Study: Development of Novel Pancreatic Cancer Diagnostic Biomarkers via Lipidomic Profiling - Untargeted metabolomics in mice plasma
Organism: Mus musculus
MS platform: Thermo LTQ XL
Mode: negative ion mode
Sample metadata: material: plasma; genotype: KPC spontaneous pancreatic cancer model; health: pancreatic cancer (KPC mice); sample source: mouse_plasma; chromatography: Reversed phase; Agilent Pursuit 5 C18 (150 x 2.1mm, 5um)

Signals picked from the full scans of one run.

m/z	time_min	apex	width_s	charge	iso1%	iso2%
241.1	8.89	2.5e4	11	-	-	-
173.0	8.90	2.9e5	67	-	-	-
806.6	8.91	2.7e4	5	-	-	-
199.0	8.92	2.4e4	17	-	-	-
193.0	8.97	3.3e4	24	-	-	-
160.9	8.98	3.1e4	26	-	-	-
138.0	8.98	2.3e4	9	-	-	-
153.0	8.98	2.0e4	8	-	-	-
832.6	9.01	8.7e4	12	1	49	-
250.1	9.04	8.6e4	187	-	-	-
111.0	9.04	6.9e4	49	-	-	-
175.0	9.04	4.7e4	19	-	-	-
103.0	9.04	4.4e4	17	-	-	-
527.4	9.04	3.8e4	8	-	-	-
77.2	9.04	1.9e4	4	-	-	-
638.6	9.15	2.0e4	3	-	-	-
855.7	9.21	4.4e4	13	-	-	-
138.0	9.24	2.8e4	17	-	-	-
229.1	9.25	3.0e4	8	-	-	-
157.0	9.32	5.1e4	25	-	-	-
243.2	9.32	3.6e4	28	-	-	-
201.1	9.32	3.2e4	25	-	-	-
327.3	9.32	2.9e4	10	-	-	-
229.2	9.39	4.1e4	17	-	-	-
285.2	9.39	3.4e4	29	-	-	-
115.4	9.44	3.1e4	7	-	-	-
690.6	9.45	1.3e5	9	1	43	-
173.1	9.45	5.5e4	72	-	-	-
187.1	9.45	3.7e4	15	-	-	-
257.2	9.45	3.6e4	28	-	-	-
271.2	9.45	3.2e4	26	-	-	-
299.3	9.53	3.4e4	30	-	-	-
229.2	9.57	3.8e4	2	-	-	-
115.4	9.62	4.4e4	32	-	-	-
527.4	9.64	8.8e4	9	-	-	-
684.6	9.67	2.3e5	8	1	40	-
854.7	9.67	2.2e5	10	1	51	-
169.0	9.67	1.2e5	287	-	-	-
115.4	9.67	9.3e4	4	-	-	-
828.6	9.67	8.4e4	10	1	54	-
146.0	9.67	7.8e4	5	-	-	-
77.2	9.67	6.3e4	6	-	-	-
93.4	9.67	6.1e4	5	-	-	-
115.4	9.67	6.0e4	19	-	-	-
106.1	9.67	5.2e4	5	-	-	-
710.6	9.72	1.3e5	8	1	48	-
187.1	9.81	3.8e4	8	-	-	-
327.3	9.85	3.9e4	13	-	-	-
313.3	9.88	4.1e4	21	-	-	-
201.1	9.88	3.4e4	32	-	-	-
139.0	9.89	8.8e4	37	-	-	-
157.0	9.89	5.8e4	36	-	-	-
243.2	9.89	5.3e4	20	-	-	-
299.3	9.89	5.1e4	34	-	-	-
285.2	9.89	5.0e4	30	-	-	-
229.2	9.89	4.9e4	32	-	-	-
271.2	9.89	4.9e4	19	-	-	-
257.2	9.89	4.7e4	33	-	-	-
187.1	9.89	4.1e4	54	-	-	-
571.5	9.92	1.8e5	10	1	41	-
181.0	10.00	1.0e5	45	-	-	-
316.9	10.00	9.1e4	42	-	-	-
113.0	10.05	4.6e5	60	-	-	-
155.0	10.05	5.6e4	56	-	-	-
103.0	10.05	4.1e4	27	-	-	-
384.9	10.06	2.9e4	15	-	-	-
238.9	10.06	2.6e4	17	-	-	-
249.0	10.12	1.6e5	43	-	-	-
327.3	10.21	2.6e4	6	-	-	-
187.1	10.25	3.0e4	6	-	-	-
857.7	10.34	9.7e4	14	-	-	-
77.2	10.34	2.6e4	14	-	-	-
93.4	10.34	2.5e4	15	-	-	-
669.6	10.34	2.2e4	11	-	-	-
77.2	10.34	2.2e4	8	-	-	-
106.1	10.34	2.2e4	5	-	-	-
171.0	10.38	1.9e4	6	-	-	-
858.7	10.39	5.0e4	14	-	-	-
111.0	10.44	4.6e4	196	-	-	-
842.7	10.44	3.0e4	10	-	-	-
698.6	10.50	1.4e5	11	1	50	-
201.1	10.58	2.9e4	10	-	-	-
229.2	10.61	3.5e4	19	-	-	-
257.2	10.61	3.4e4	20	-	-	-
271.2	10.61	3.2e4	16	-	-	-
115.4	10.62	4.0e4	30	-	-	-
146.0	10.62	3.3e4	31	-	-	-
285.2	10.62	3.1e4	17	-	-	-
299.3	10.62	2.9e4	15	-	-	-
666.6	10.69	1.1e5	13	1	51	-
692.6	10.78	3.3e5	11	1	48	12
682.6	10.78	9.3e4	11	1	46	-
146.0	10.78	4.2e4	6	-	-	-
257.2	10.99	3.9e4	55	-	-	-
271.2	10.99	3.7e4	52	-	-	-
285.2	10.99	3.7e4	53	-	-	-
229.2	10.99	3.6e4	52	-	-	-
299.3	10.99	3.5e4	34	-	-	-
243.2	10.99	3.4e4	73	-	-	-
327.3	10.99	3.2e4	3	-	-	-
313.3	10.99	2.9e4	26	-	-	-
175.0	11.12	2.4e4	17	-	-	-
856.7	11.37	5.5e4	13	-	-	-
668.6	11.37	3.5e4	9	-	-	-
712.6	11.38	1.6e5	11	1	41	-
115.4	11.38	4.3e4	32	-	-	-
146.0	11.38	3.6e4	15	-	-	-
670.6	11.70	4.0e4	7	-	-	-
680.6	11.71	1.1e5	11	1	43	-
146.0	11.71	2.8e4	5	-	-	-
257.2	11.79	2.8e4	4	-	-	-
599.5	11.80	3.1e5	14	1	42	-
285.2	11.81	3.1e4	7	-	-	-
115.4	11.88	3.6e4	5	-	-	-
157.0	11.91	6.9e4	197	-	-	-
257.2	11.91	3.1e4	53	-	-	-
299.3	11.91	2.7e4	12	-	-	-
175.0	12.09	3.9e4	59	-	-	-
141.0	12.09	2.4e4	10	-	-	-
105.0	12.18	2.5e4	8	-	-	-
138.0	12.26	2.4e4	14	-	-	-
187.0	12.35	3.3e4	50	-	-	-
285.2	12.35	2.6e4	22	-	-	-
127.0	12.35	2.6e4	23	-	-	-
201.1	12.45	1.9e4	6	-	-	-
613.5	12.46	3.0e4	10	-	-	-
115.3	12.46	2.8e4	11	-	-	-
146.0	12.46	2.4e4	5	-	-	-
187.1	12.47	2.9e4	28	-	-	-
299.3	12.47	2.6e4	15	-	-	-
243.2	12.55	2.5e4	23	-	-	-
694.6	12.78	1.8e5	13	1	47	-
684.6	12.78	5.8e4	13	-	-	-
115.3	13.09	3.1e4	15	-	-	-
187.0	13.11	2.2e4	47	-	-	-
138.0	13.15	2.2e4	7	-	-	-
313.3	13.24	2.3e4	26	-	-	-
115.3	13.39	2.4e4	14	-	-	-
141.0	13.43	2.3e4	39	-	-	-
452.9	13.52	2.0e4	5	-	-	-
115.3	13.59	3.4e4	12	-	-	-
313.3	13.68	2.9e4	43	-	-	-
243.1	13.69	2.9e4	224	-	-	-
187.0	13.76	2.2e4	26	-	-	-
115.3	13.87	2.3e4	11	-	-	-
146.0	13.88	2.0e4	5	-	-	-
257.2	14.17	3.2e4	77	-	-	-
285.2	14.17	2.9e4	113	-	-	-
299.3	14.17	2.9e4	22	-	-	-
271.2	14.17	2.8e4	122	-	-	-
229.2	14.18	2.7e4	117	-	-	-
627.6	14.26	1.4e5	14	1	41	-
173.1	14.29	2.6e4	11	-	-	-
115.4	14.32	2.9e4	8	-	-	-
299.3	14.51	2.6e4	80	-	-	-
313.3	14.51	2.5e4	9	-	-	-
327.3	14.51	2.2e4	3	-	-	-
115.3	14.58	2.8e4	17	-	-	-
173.1	14.75	2.5e4	9	-	-	-
313.3	14.80	2.4e4	12	-	-	-
173.1	14.86	2.6e4	4	-	-	-
452.9	14.86	2.3e4	16	-	-	-
115.3	14.86	2.3e4	4	-	-	-
229.2	15.11	2.3e4	19	-	-	-
229.2	15.29	2.7e4	4	-	-	-
313.3	15.29	2.6e4	10	-	-	-
173.1	15.35	2.6e4	4	-	-	-
271.2	15.42	1.9e4	8	-	-	-
257.2	15.43	2.3e4	21	-	-	-
229.2	15.43	2.0e4	6	-	-	-
243.2	15.66	2.3e4	14	-	-	-
115.3	15.68	3.5e4	35	-	-	-
271.2	15.68	2.4e4	9	-	-	-
229.2	15.69	2.3e4	12	-	-	-
452.9	15.87	2.6e4	6	-	-	-
146.0	15.89	2.2e4	8	-	-	-
146.0	16.07	2.0e4	6	-	-	-
257.2	16.12	2.9e4	54	-	-	-
115.3	16.12	2.5e4	16	-	-	-
299.3	16.13	2.4e4	28	-	-	-
229.2	16.13	2.4e4	26	-	-	-
243.2	16.18	2.0e4	7	-	-	-
173.1	16.42	2.5e4	6	-	-	-
452.9	16.50	2.8e4	14	-	-	-
187.0	16.56	2.1e4	7	-	-	-
115.3	16.62	2.6e4	18	-	-	-
229.2	16.67	2.3e4	12	-	-	-
257.2	16.68	2.2e4	24	-	-	-
115.3	16.89	2.3e4	9	-	-	-
285.2	16.89	2.2e4	24	-	-	-
229.2	16.92	2.2e4	7	-	-	-
452.9	17.00	2.5e4	4	-	-	-
139.0	17.09	1.1e5	34	-	-	-
97.0	17.19	3.7e4	30	-	-	-
219.0	17.27	3.3e4	17	-	-	-
238.9	17.44	8.5e4	47	-	-	-
306.9	17.44	8.0e4	37	-	-	-
130.0	17.48	4.6e4	22	-	-	-
249.0	17.50	1.1e6	16	-	-	-
316.9	17.50	7.2e5	16	-	-	-
181.0	17.50	5.5e5	16	-	-	-
384.9	17.50	2.9e5	14	-	-	-
452.9	17.50	1.1e5	13	-	-	-
155.0	17.51	3.1e5	15	-	-	-
129.0	17.51	1.0e5	15	-	-	-
113.0	17.57	1.7e6	18	-	-	-
159.0	17.63	3.8e5	7	-	-	-
378.9	17.63	1.2e5	14	-	-	-
242.9	17.64	4.3e5	20	-	-	-
227.0	17.64	2.3e5	14	-	-	-
310.9	17.64	1.9e5	15	-	-	-
295.0	17.64	1.1e5	12	-	-	-
269.0	17.64	6.3e4	5	-	-	-
175.0	17.71	1.4e6	16	-	-	-
159.0	17.71	4.3e5	9	1	13	-
161.0	17.71	2.5e5	12	-	-	-
145.0	17.72	7.0e4	6	-	-	-
131.0	17.73	5.5e4	4	-	-	-
304.9	17.74	3.3e5	8	-	-	-
189.0	17.74	2.3e5	13	-	-	-
288.9	17.74	2.3e5	8	-	-	-
164.9	17.74	1.2e5	22	-	-	-
262.9	17.74	1.0e5	7	-	-	-
147.0	17.74	6.3e4	11	-	-	-
139.0	17.79	6.0e4	39	-	-	-
147.0	18.10	2.6e4	7	-	-	-
147.0	18.39	2.5e4	6	-	-	-
254.9	18.50	2.8e4	21	-	-	-
147.0	18.52	2.9e4	12	-	-	-
184.9	19.03	2.6e4	7	-	-	-
254.9	19.29	2.5e4	8	-	-	-
219.0	19.30	2.7e4	19	-	-	-
378.9	19.49	3.7e4	10	-	-	-
184.9	19.50	2.8e4	11	-	-	-
